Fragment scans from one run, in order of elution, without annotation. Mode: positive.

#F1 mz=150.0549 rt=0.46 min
79.9997: 8
80.9837: 9
92.0021: 4
93.0107: 4
94.0189: 5
106.0216: 4
107.0282: 6
108.0002: 26
109.0085: 26
110.0146: 4
117.0153: 8
120.0030: 9
122.0192: 22
123.0257: 5
125.0072: 3
126.0148: 9
131.0211: 6
133.0143: 8
134.0212: 7
135.0249: 3
148.0371: 5
150.0556: 100

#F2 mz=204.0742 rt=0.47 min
107.0289: 32
108.0003: 6
108.0330: 3
120.0404: 3
125.0072: 6
131.0331: 3
132.0414: 8
134.0211: 7
144.0443: 19
145.0435: 4
146.0588: 5
148.0396: 5
158.0622: 24
159.0689: 5
160.0344: 4
174.0589: 4
176.0746: 3
178.0547: 6
186.0609: 10
187.0681: 8
202.0581: 11
204.0742: 100

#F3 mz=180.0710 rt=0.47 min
95.9980: 7
107.0291: 27
108.0006: 54
108.0359: 8
109.0085: 27
120.0394: 32
121.0449: 7
122.0192: 25
123.0273: 15
132.0417: 17
134.0217: 21
134.0576: 11
135.0296: 10
136.0375: 100
137.0447: 16
139.0249: 8
151.0270: 43
162.0575: 8
164.0367: 19
178.0562: 11
178.0920: 27
180.0712: 56

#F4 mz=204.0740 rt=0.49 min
92.0019: 4
107.0291: 36
108.0012: 4
108.0336: 4
125.0066: 5
132.0417: 9
134.0215: 7
144.0442: 19
145.0446: 5
146.0594: 6
148.0394: 5
158.0616: 22
159.0683: 8
160.0385: 4
174.0596: 6
176.0746: 3
178.0546: 6
186.0251: 3
186.0611: 13
187.0693: 8
202.0583: 21
204.0741: 100

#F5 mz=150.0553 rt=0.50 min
79.9991: 11
80.9837: 12
92.0031: 3
104.0052: 3
106.0205: 3
107.0276: 3
108.0011: 30
109.0089: 29
110.0162: 4
117.0153: 3
120.0032: 12
120.0390: 2
122.0191: 12
123.0251: 3
126.0142: 9
131.0209: 2
133.0129: 3
134.0211: 6
135.0281: 3
148.0399: 3
148.0747: 2
150.0559: 100

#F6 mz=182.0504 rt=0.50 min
94.0175: 5
95.9979: 7
107.0293: 14
108.0009: 50
108.0356: 6
109.0087: 20
110.0169: 6
118.9786: 7
120.0397: 6
122.0192: 25
123.0268: 22
134.0214: 10
136.0378: 100
137.0431: 16
139.0251: 11
151.0273: 13
152.0333: 5
162.0569: 6
164.0372: 19
180.0700: 29
180.1083: 8
182.0495: 17

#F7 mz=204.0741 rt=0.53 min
92.0027: 5
107.0295: 35
108.0003: 6
125.0064: 6
130.0266: 6
132.0416: 15
134.0213: 13
144.0441: 21
145.0430: 6
146.0244: 8
146.0586: 9
148.0397: 9
158.0256: 6
158.0620: 23
159.0665: 9
160.0406: 10
174.0601: 8
176.0744: 6
186.0614: 14
187.0658: 6
202.0584: 34
204.0742: 100

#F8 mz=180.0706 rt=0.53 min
92.0027: 15
106.0207: 18
107.0291: 83
108.0009: 24
108.0362: 32
109.0091: 17
120.0394: 100
121.0434: 16
122.0195: 31
123.0268: 26
132.0418: 79
133.0136: 38
133.0473: 19
134.0212: 28
134.0582: 20
136.0378: 84
137.0434: 21
139.0254: 14
146.0591: 14
178.0549: 33
178.0915: 94
180.0704: 64

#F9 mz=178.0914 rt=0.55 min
92.0031: 9
106.0213: 7
107.0292: 64
108.0010: 7
108.0367: 25
117.0159: 8
120.0395: 62
121.0462: 17
122.0197: 11
123.0265: 11
132.0410: 67
133.0134: 27
133.0461: 13
134.0217: 17
134.0572: 11
136.0367: 15
146.0234: 10
146.0600: 9
148.0401: 12
160.0420: 9
176.0392: 10
178.0912: 100

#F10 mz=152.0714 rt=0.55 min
79.9993: 13
80.9834: 38
81.0080: 5
92.0019: 7
93.0102: 37
94.0160: 8
106.0223: 11
107.0291: 7
108.0009: 29
109.0083: 36
110.0149: 11
120.0037: 12
122.0189: 23
124.0353: 9
126.0154: 12
134.0217: 18
134.0572: 6
135.0282: 6
137.0088: 17
137.0451: 9
150.0557: 100
152.0720: 14

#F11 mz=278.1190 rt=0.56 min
98.9298: 16
116.9443: 7
119.0069: 8
120.0398: 13
123.0037: 16
136.0366: 16
137.0219: 30
149.0237: 7
150.0519: 7
165.0226: 15
170.0264: 10
183.0511: 11
201.0636: 20
202.0609: 10
204.0609: 7
216.0392: 30
217.0449: 6
232.1076: 19
260.1061: 27
261.1072: 7
276.1039: 30
278.1190: 100

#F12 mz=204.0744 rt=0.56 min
107.0288: 37
118.0231: 8
131.0322: 7
132.0418: 16
134.0213: 22
144.0446: 23
145.0436: 8
146.0242: 11
146.0583: 11
148.0397: 18
150.0187: 7
158.0251: 10
158.0621: 24
159.0659: 10
160.0424: 20
162.0581: 8
174.0596: 10
176.0745: 12
186.0249: 8
186.0610: 10
202.0584: 37
204.0747: 100

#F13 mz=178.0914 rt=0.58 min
92.0023: 7
106.0212: 9
107.0289: 65
108.0011: 5
108.0367: 31
120.0397: 47
121.0464: 17
122.0186: 7
125.0067: 6
131.0221: 5
132.0416: 47
133.0137: 7
133.0477: 12
134.0215: 12
134.0571: 6
136.0380: 10
146.0238: 5
151.0281: 4
160.0418: 8
176.0387: 6
176.0739: 5
178.0913: 100

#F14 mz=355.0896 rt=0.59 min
116.9922: 5
135.0059: 14
144.9917: 12
163.0054: 100
164.0089: 11
178.0412: 4
224.0542: 2

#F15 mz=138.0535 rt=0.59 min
79.9993: 11
92.0033: 13
93.0093: 7
94.0181: 46
95.0257: 22
95.9977: 5
106.0213: 4
107.0286: 29
108.0023: 6
108.0333: 8
110.0173: 11
110.0527: 4
111.9978: 5
120.0395: 22
121.0471: 10
122.0188: 7
123.0268: 100
124.0314: 6
125.0066: 8
136.0368: 23
136.0729: 9
138.0532: 68

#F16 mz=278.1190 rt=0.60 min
91.0070: 13
96.0346: 9
98.9293: 15
116.9448: 9
123.0039: 19
136.0377: 24
137.0216: 35
148.0402: 9
161.0255: 10
165.0214: 17
170.0279: 17
183.0504: 11
190.0553: 9
201.0631: 35
202.0572: 10
216.0390: 34
216.0734: 9
232.1085: 16
260.1069: 42
276.1031: 28
276.1382: 10
278.1199: 100

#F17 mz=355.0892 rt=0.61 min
116.9910: 5
135.0062: 16
144.9916: 11
163.0054: 100
164.0091: 10
178.0417: 3

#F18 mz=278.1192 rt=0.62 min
91.0063: 10
96.0347: 11
98.9295: 15
116.9439: 8
119.0073: 10
123.0038: 15
131.0089: 8
136.0375: 21
137.0218: 34
149.0236: 9
165.0219: 19
170.0295: 8
183.0505: 10
201.0634: 26
202.0609: 9
216.0396: 28
232.1090: 18
260.1077: 37
261.0676: 8
276.1026: 28
276.1389: 8
278.1189: 100

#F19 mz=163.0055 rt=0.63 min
79.9999: 8
88.9906: 37
94.0200: 7
103.0097: 12
106.0211: 8
107.0280: 9
108.0007: 10
109.0090: 100
116.9914: 13
120.0400: 22
121.0463: 6
122.0191: 31
123.0271: 12
134.0219: 12
135.0057: 9
136.0373: 21
145.0398: 11
146.0246: 9
147.0320: 10
148.0392: 13
149.0465: 6
161.0391: 9

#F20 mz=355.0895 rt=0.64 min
116.9915: 5
135.0058: 17
144.9917: 13
163.0055: 100
164.0088: 9

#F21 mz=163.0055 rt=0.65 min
79.9996: 9
88.9906: 77
103.0096: 13
106.0198: 13
107.0284: 13
107.9999: 11
109.0087: 100
116.9916: 21
118.0238: 14
120.0388: 20
122.0190: 18
123.0287: 16
133.0138: 13
134.0204: 21
135.0054: 29
136.0378: 41
138.0178: 10
145.0396: 12
146.0248: 15
147.0301: 11
147.9862: 10
148.0399: 18

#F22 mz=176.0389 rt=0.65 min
80.9837: 100
92.0012: 4
107.0291: 24
108.0369: 9
120.0394: 16
121.0454: 5
130.0265: 4
131.0281: 3
132.0044: 3
132.0416: 25
133.0134: 6
133.0402: 4
134.0237: 5
136.0368: 4
144.0450: 4
146.0559: 4
148.0391: 6
159.0286: 3
159.0573: 4
160.0307: 14
174.0590: 6
176.0390: 9

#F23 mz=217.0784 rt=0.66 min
98.9295: 68
107.0286: 38
108.0009: 60
116.9451: 35
120.0391: 31
132.0421: 100
132.9197: 35
144.0439: 54
146.0599: 72
147.0310: 26
148.0377: 24
150.9338: 40
151.0285: 43
154.9998: 39
160.0388: 36
162.0570: 34
172.0445: 51
173.0503: 27
174.0599: 61
188.0397: 58
190.0560: 56
217.0769: 89

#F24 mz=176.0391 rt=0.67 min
80.9837: 100
92.0021: 5
107.0290: 20
108.0009: 4
108.0358: 7
117.0156: 3
120.0400: 10
121.0468: 4
125.0073: 5
130.0262: 6
131.0337: 8
132.0411: 14
133.0141: 5
134.0219: 4
144.0440: 23
146.0591: 6
148.0398: 3
150.0191: 3
160.0294: 7
173.0516: 4
174.0593: 47
176.0383: 5

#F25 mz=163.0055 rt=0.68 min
88.9911: 100
94.0193: 20
106.0216: 14
107.0146: 12
107.0284: 13
109.0084: 34
116.9915: 35
120.0388: 25
122.0188: 28
123.0271: 26
131.0327: 10
133.0126: 15
133.0362: 11
134.0210: 24
135.0056: 31
136.0374: 43
145.0408: 17
146.0234: 16
147.0318: 24
147.9861: 19
148.0381: 25
161.0379: 37

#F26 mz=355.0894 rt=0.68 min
116.9918: 4
135.0056: 15
144.9918: 12
163.0056: 100
164.0090: 10

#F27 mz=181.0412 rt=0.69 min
83.0110: 11
94.0173: 11
95.9982: 13
108.0019: 15
108.0347: 13
109.0084: 14
110.0273: 30
112.9921: 10
120.0398: 10
122.0189: 70
123.0020: 16
123.0269: 72
134.0209: 10
135.0271: 10
136.0377: 22
137.0431: 24
138.0283: 100
147.0339: 10
163.0276: 21
165.0456: 10
179.0908: 10
181.0408: 34

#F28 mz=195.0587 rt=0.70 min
83.0111: 7
108.9966: 4
110.0279: 23
123.0019: 13
136.0365: 3
138.0285: 100
139.0314: 6
150.0556: 3
195.0589: 30

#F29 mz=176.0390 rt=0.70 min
80.9838: 100
81.9877: 5
92.0024: 6
93.0090: 3
94.0183: 4
107.0293: 19
108.0368: 3
120.0399: 4
121.0359: 3
125.0070: 11
130.0259: 10
131.0332: 12
132.0417: 12
133.0132: 3
134.0214: 3
144.0439: 44
145.0485: 5
146.0598: 10
160.0305: 3
173.0515: 8
174.0597: 80
176.0393: 5

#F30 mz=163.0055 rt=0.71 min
88.9908: 100
94.0176: 14
106.0198: 10
107.0253: 12
109.0080: 15
116.9921: 24
118.0238: 9
120.0399: 10
121.0346: 11
122.0191: 25
123.0263: 12
134.0201: 14
135.0056: 28
135.0536: 12
136.0367: 24
146.0242: 9
147.0310: 12
147.9860: 16
148.0379: 21
148.9933: 11
149.0469: 14
161.0373: 36

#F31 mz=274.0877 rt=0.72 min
185.0522: 2
188.0406: 2
195.0599: 4
198.0265: 3
213.0514: 3
214.0620: 3
215.0668: 4
216.0391: 14
217.0426: 2
226.0237: 4
228.0783: 2
230.0561: 2
241.0490: 3
242.0587: 3
244.0373: 16
245.0410: 3
258.0545: 7
259.0626: 82
260.0654: 13
272.1084: 3
274.0879: 100

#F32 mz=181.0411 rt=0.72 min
91.0060: 9
94.0184: 11
108.0018: 35
108.0346: 11
109.0069: 16
110.0268: 30
112.9930: 18
120.0391: 11
122.0186: 46
123.0024: 24
123.0262: 55
124.0001: 12
133.0136: 11
134.0213: 13
135.0278: 11
136.0381: 15
137.0443: 14
138.0278: 100
152.0360: 10
162.0557: 11
163.0271: 15
181.0409: 32

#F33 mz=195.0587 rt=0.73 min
83.0110: 7
108.9965: 4
110.0278: 22
123.0018: 13
138.0283: 100
139.0317: 5
150.0551: 2
195.0586: 30

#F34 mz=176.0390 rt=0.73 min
80.9838: 76
81.9878: 4
92.0023: 6
93.0106: 5
94.0182: 5
107.0290: 22
108.0350: 3
115.0125: 3
117.0158: 3
120.0391: 5
125.0069: 14
130.0260: 11
131.0333: 14
132.0418: 13
133.0137: 3
134.0211: 3
144.0441: 50
145.0485: 7
146.0594: 12
173.0519: 11
174.0594: 100
176.0390: 3

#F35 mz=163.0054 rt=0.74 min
80.9834: 11
88.9908: 100
94.0186: 13
106.0200: 10
109.0083: 15
116.9916: 15
120.0395: 12
122.0195: 15
123.0279: 10
133.0134: 13
133.0370: 14
134.0217: 19
135.0058: 20
136.0374: 22
145.0392: 10
146.0222: 10
147.9850: 12
148.0393: 17
148.9908: 9
149.0481: 16
160.0297: 8
161.0372: 60

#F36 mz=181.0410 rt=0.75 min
93.0095: 18
94.0196: 16
107.0290: 29
108.0003: 78
109.0081: 45
110.0268: 33
118.0239: 18
120.0389: 20
122.0194: 72
123.0027: 16
123.0272: 76
123.9986: 32
134.0209: 31
136.0384: 39
137.0441: 18
138.0275: 100
147.0309: 22
162.0576: 23
164.0360: 19
165.0422: 18
179.0576: 19
181.0407: 31

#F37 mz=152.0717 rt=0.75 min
79.9984: 10
80.9830: 16
93.0093: 21
94.0175: 15
95.9982: 78
106.0227: 23
107.0182: 18
108.0006: 34
108.0319: 9
109.0087: 47
110.0169: 47
117.0156: 15
122.0193: 33
123.0272: 11
124.0345: 16
134.0217: 59
135.0277: 21
139.0262: 21
141.0054: 8
150.0169: 9
150.0564: 100
152.0731: 23

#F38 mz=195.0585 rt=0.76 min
83.0109: 5
108.0008: 3
108.9965: 4
110.0281: 24
123.0023: 15
138.0283: 100
139.0312: 6
150.0554: 3
195.0588: 33

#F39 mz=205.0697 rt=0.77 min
91.0068: 7
107.0287: 8
115.0122: 18
117.0169: 14
118.0235: 100
119.0268: 8
126.9988: 13
130.0254: 20
132.0415: 33
134.0213: 9
142.0280: 27
143.0356: 46
144.0437: 46
145.0445: 8
146.0237: 88
147.0288: 12
148.0392: 9
158.0613: 6
159.0586: 19
160.0406: 11
170.0278: 17
188.0401: 15

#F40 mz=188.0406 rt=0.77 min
91.0074: 23
105.9845: 8
115.0124: 39
116.0175: 6
117.0161: 16
118.0230: 100
119.0258: 6
132.0410: 6
133.0147: 7
142.0271: 26
143.0361: 69
144.0433: 39
145.0457: 8
146.0238: 31
146.0467: 6
147.0303: 7
160.0424: 8
160.0792: 9
170.0287: 12
172.0443: 8
174.0593: 6
188.0403: 18

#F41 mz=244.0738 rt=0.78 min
79.9986: 3
84.0318: 5
86.0484: 3
98.0500: 2
104.9893: 3
107.0302: 3
108.0007: 95
109.0069: 7
110.0280: 3
113.0641: 4
122.0190: 18
123.0035: 100
124.0069: 5
126.0147: 8
134.0209: 7
141.0641: 6
182.9666: 3
197.1361: 3
200.0737: 3
216.0762: 3
225.1349: 4
244.0739: 98

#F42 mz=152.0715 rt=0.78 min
80.9830: 8
93.0109: 18
94.0172: 6
95.9983: 100
97.0012: 6
106.0205: 14
108.0006: 9
109.0087: 20
110.0164: 37
120.0024: 6
122.0183: 16
123.0259: 8
124.0349: 24
126.0154: 7
134.0209: 36
135.0284: 12
136.0024: 6
137.0449: 6
139.0257: 14
141.0074: 6
150.0558: 52
152.0709: 14

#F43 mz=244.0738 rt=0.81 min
84.0313: 3
104.9896: 2
108.0006: 93
109.0062: 9
122.0195: 23
123.0034: 100
124.0062: 6
126.0149: 4
134.0214: 7
141.0662: 6
197.1357: 3
225.1357: 3
226.0614: 2
242.1557: 2
244.0735: 99

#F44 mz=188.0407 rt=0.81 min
91.0070: 15
103.0093: 9
105.9862: 11
115.0125: 52
116.0169: 8
117.0179: 27
118.0237: 97
132.0434: 13
133.0128: 13
134.0207: 8
142.0279: 36
143.0355: 100
144.0439: 55
145.0457: 8
146.0246: 53
147.0292: 9
155.0255: 9
160.0429: 16
160.0776: 14
170.0271: 20
172.0426: 22
188.0404: 66

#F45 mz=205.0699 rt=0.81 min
91.0061: 8
107.0284: 8
108.0115: 17
115.0120: 20
117.0170: 13
118.0234: 100
119.0259: 7
126.9992: 23
130.0258: 18
132.0418: 27
142.0282: 21
143.0351: 45
144.0434: 47
145.0448: 7
146.0237: 88
147.0276: 10
148.0389: 7
159.0580: 14
160.0414: 8
162.0570: 7
170.0270: 14
188.0410: 12

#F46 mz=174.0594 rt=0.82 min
80.9838: 9
91.0072: 2
92.0021: 3
93.0102: 3
94.0183: 4
103.0096: 2
106.0209: 2
107.0289: 19
108.0323: 1
115.0120: 3
125.0071: 9
130.0257: 9
131.0335: 13
132.0416: 8
133.0138: 2
144.0441: 45
145.0487: 5
146.0238: 2
146.0600: 9
148.0392: 5
159.0330: 1
174.0597: 100

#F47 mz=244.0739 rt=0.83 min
80.0002: 2
104.9899: 3
108.0009: 89
109.0058: 8
122.0193: 22
123.0035: 100
124.0068: 6
126.0155: 5
134.0211: 7
137.0209: 3
141.0638: 3
225.1348: 3
244.0739: 93

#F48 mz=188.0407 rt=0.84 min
91.0072: 13
115.0123: 37
117.0153: 17
118.0231: 60
130.0255: 12
132.0341: 8
133.0137: 11
134.0237: 13
140.1057: 9
142.0285: 32
143.0356: 51
144.0441: 28
145.0420: 9
146.0240: 24
147.0310: 11
160.0411: 39
160.0777: 15
162.0568: 13
170.0271: 19
172.0432: 10
175.0275: 8
188.0416: 100

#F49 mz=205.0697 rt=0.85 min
107.0289: 17
108.0114: 54
115.0111: 17
117.0168: 19
118.0239: 100
126.9994: 29
130.0256: 30
132.0412: 38
133.0137: 18
134.0208: 27
142.0285: 22
143.0356: 45
144.0434: 54
146.0238: 94
146.0607: 19
147.0292: 22
148.0389: 22
159.0591: 23
160.0411: 21
162.0575: 25
188.0405: 20
205.0717: 21

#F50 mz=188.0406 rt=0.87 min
115.0121: 24
116.0087: 6
117.0157: 9
118.0238: 26
128.0095: 9
130.0253: 6
132.0414: 9
133.0142: 13
134.0201: 7
140.1066: 8
142.0264: 17
143.0357: 15
144.0441: 20
146.0234: 12
147.0310: 5
148.0028: 7
160.0418: 35
160.0786: 11
162.0199: 8
170.0253: 9
186.0607: 5
188.0407: 100

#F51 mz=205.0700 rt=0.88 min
107.0280: 28
108.0109: 22
115.0116: 28
118.0237: 82
126.9998: 28
130.0257: 22
132.0408: 39
133.0139: 27
134.0218: 61
143.0356: 36
144.0434: 47
146.0237: 100
146.0585: 31
147.0300: 34
148.0399: 97
159.0570: 29
160.0411: 39
161.0399: 23
162.0580: 51
174.0603: 23
188.0404: 32
205.0727: 21

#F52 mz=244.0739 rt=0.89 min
79.9996: 2
104.9903: 3
108.0009: 96
109.0062: 8
122.0194: 22
123.0033: 100
124.0062: 6
126.0152: 7
134.0210: 7
137.0218: 3
244.0738: 89

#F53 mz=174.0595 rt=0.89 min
80.9835: 8
91.0065: 2
92.0021: 4
93.0105: 3
94.0186: 4
103.0087: 2
106.0207: 2
107.0289: 15
115.0112: 3
120.0397: 4
125.0072: 9
130.0252: 9
131.0337: 13
132.0412: 10
133.0130: 2
134.0219: 2
144.0440: 42
145.0486: 5
146.0598: 8
148.0393: 5
172.0427: 2
174.0595: 100

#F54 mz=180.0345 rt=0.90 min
88.9910: 56
91.0070: 20
107.0057: 22
107.0289: 40
116.9914: 81
120.0398: 30
122.0185: 22
123.0267: 28
132.0421: 26
133.0137: 20
133.0482: 18
134.0213: 39
135.0064: 100
136.0372: 36
137.0440: 28
144.9926: 41
147.0324: 27
148.0386: 24
150.0549: 19
163.0055: 89
178.0543: 49
178.0914: 45

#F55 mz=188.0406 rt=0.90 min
95.9980: 13
115.0119: 34
116.0085: 15
117.0161: 13
118.0235: 26
128.0101: 46
132.0414: 17
133.0127: 14
134.0213: 15
140.1058: 12
141.0205: 10
142.0285: 24
143.0358: 20
144.0439: 32
146.0235: 19
159.0331: 10
160.0414: 50
160.0787: 17
162.0569: 12
170.0273: 17
186.0625: 10
188.0406: 100

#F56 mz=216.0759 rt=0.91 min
93.0221: 15
95.9987: 18
98.9295: 28
103.0099: 45
107.0295: 13
108.0007: 17
116.9443: 16
120.0389: 22
121.0239: 77
122.0260: 14
132.0419: 15
132.9194: 32
144.0449: 14
150.9335: 19
158.0615: 13
164.0372: 13
172.0432: 31
174.0606: 18
178.0189: 13
200.0437: 25
201.0141: 42
216.0758: 100

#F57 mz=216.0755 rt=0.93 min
91.0060: 22
93.0232: 15
95.9981: 20
98.9292: 26
103.0090: 35
107.0292: 15
108.0010: 15
120.0390: 19
121.0240: 95
122.0244: 16
132.9193: 19
144.0431: 11
150.9327: 18
160.0411: 14
171.0615: 12
172.0452: 21
172.0786: 11
173.0455: 13
174.0590: 13
200.0422: 17
200.0640: 14
216.0766: 100

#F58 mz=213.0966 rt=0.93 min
91.0073: 22
93.0233: 15
95.9982: 24
103.0099: 26
107.0281: 13
109.0310: 13
120.0395: 18
121.0246: 80
122.0435: 54
123.0505: 100
126.0154: 22
132.9208: 23
135.0530: 100
147.0548: 58
149.0706: 69
150.9341: 29
151.0508: 19
165.0708: 21
177.0703: 55
195.0850: 18
201.0132: 13
213.0953: 28

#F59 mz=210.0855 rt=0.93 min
122.0179: 20
122.0431: 19
123.0505: 33
126.0161: 21
128.0314: 34
133.0134: 23
134.0225: 35
135.0533: 58
136.0373: 34
137.0445: 21
146.0241: 20
147.0551: 34
148.0397: 44
149.0724: 38
150.0564: 28
162.0582: 30
164.0393: 22
164.0729: 70
192.0717: 20
208.0717: 28
208.1036: 28
210.0863: 100

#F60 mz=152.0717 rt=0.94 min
79.0045: 18
80.9848: 19
93.0104: 15
94.0182: 23
95.9985: 55
106.0230: 31
108.0006: 22
108.0373: 22
109.0068: 23
110.0168: 40
117.0145: 21
122.0195: 67
123.0264: 36
123.9995: 17
124.0348: 39
133.0109: 14
134.0218: 70
134.0582: 13
136.0370: 41
137.0452: 54
150.0560: 100
152.0701: 80

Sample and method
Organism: Paenibacillus peoriae
Mass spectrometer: impact HD
Study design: Bacterial strains (Paenibacillus peoriae, Pseudomonas fluorescens and an unknown Paenibacillus) were grown on ground coffee and sampled over a time course of 0 to 7 days. Coffee without inoculum serves as a matrix control.
Preparation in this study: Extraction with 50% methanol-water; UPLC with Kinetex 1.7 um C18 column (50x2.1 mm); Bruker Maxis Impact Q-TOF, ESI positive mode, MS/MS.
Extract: 50% methanol in water
Time: day 1
Material: ground coffee culture extract
Study: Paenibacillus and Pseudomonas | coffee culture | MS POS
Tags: Coffee, Microbial culture
